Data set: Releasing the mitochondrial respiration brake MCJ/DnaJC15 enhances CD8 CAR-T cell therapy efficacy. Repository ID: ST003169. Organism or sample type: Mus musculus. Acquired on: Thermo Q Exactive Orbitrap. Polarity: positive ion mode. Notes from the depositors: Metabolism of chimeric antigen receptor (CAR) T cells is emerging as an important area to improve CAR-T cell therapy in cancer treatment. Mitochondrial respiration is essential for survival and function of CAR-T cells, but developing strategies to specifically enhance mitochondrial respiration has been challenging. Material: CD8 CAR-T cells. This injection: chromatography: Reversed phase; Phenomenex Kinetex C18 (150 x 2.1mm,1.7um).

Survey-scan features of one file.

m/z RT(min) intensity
215.013 0.68 1.5e5
264.995 0.68 1.4e5
133.074 0.68 1.3e5
209.981 0.68 1.2e5
149.128 0.68 1.1e5
166.053 0.68 1.1e5
233.024 0.68 9.3e4
223.013 0.68 8.8e4
128.904 0.68 8.6e4
527.158 0.68 7.8e4
262.947 0.68 6.8e4
127.073 0.68 6.8e4
130.905 0.68 6.7e4
354.911 0.68 5.6e4
325.113 0.68 5.4e4
297.040 0.68 5.3e4
86.060 0.68 4.4e4
332.929 0.68 4.3e4
115.039 0.68 4.3e4
356.516 0.68 9.7e5
84.045 0.68 4.2e5
286.997 0.68 3.7e5
275.489 0.68 3.3e5
251.034 0.68 2.8e5
319.027 0.68 2.5e5
385.092 0.68 2.2e5
405.504 0.68 1.9e5
357.018 0.68 1.8e5
277.967 0.68 1.7e5
347.511 0.68 1.4e5
591.982 0.68 1.4e5
810.002 0.68 1.4e5
727.915 0.68 1.4e5
621.993 0.68 1.3e5
266.484 0.68 1.1e5
321.987 0.68 9.9e4
187.018 0.68 9.3e4
324.059 0.68 9.2e4
122.027 0.68 9.1e4
369.352 0.68 8.7e4
243.046 0.68 8.4e4
131.118 0.68 7.0e4
282.946 0.68 7.0e4
578.926 0.68 6.2e4
284.080 0.68 6.0e4
253.216 0.68 5.7e4
183.086 0.68 5.7e4
406.006 0.68 4.6e4
725.926 0.68 4.5e4
629.938 0.69 8.6e5
112.062 0.69 5.3e5
315.473 0.69 2.0e5
146.118 0.69 1.3e5
259.957 0.69 1.0e5
264.936 0.69 9.3e4
85.029 0.69 8.0e4
356.970 0.69 6.9e4
144.066 0.69 6.9e4
380.983 0.69 6.6e4
412.895 0.69 6.6e4
303.006 0.69 6.3e4
199.180 0.69 5.8e4
670.981 0.69 4.8e4
269.248 0.69 4.7e4
658.892 0.69 4.4e4
189.014 0.69 4.3e4
151.075 0.69 3.6e4
136.062 0.69 4.7e5
606.921 0.69 2.3e5
282.279 0.69 1.7e5
289.966 0.69 1.6e5
526.945 0.69 1.4e5
204.087 0.69 9.6e4
476.873 0.69 8.0e4
324.478 0.69 7.3e4
155.107 0.69 5.9e4
518.296 0.69 5.9e4
124.039 0.69 5.7e4
159.051 0.69 5.4e4
349.011 0.69 5.2e4
138.055 0.69 4.9e4
236.939 0.69 4.9e4
143.034 0.69 4.8e4
382.972 0.69 3.7e4
329.160 0.70 2.7e5
343.212 0.70 2.4e5
127.039 0.70 2.1e5
414.917 0.70 1.7e5
255.232 0.70 1.5e5
170.096 0.70 1.3e5
70.065 0.70 1.2e5
121.072 0.70 6.5e4
83.086 0.70 4.9e4
185.081 0.70 4.3e4
334.918 0.70 4.1e4
119.086 0.70 3.2e5
113.000 0.70 2.4e5
121.065 0.70 2.1e5
130.159 0.70 1.1e5
271.227 0.70 1.1e5
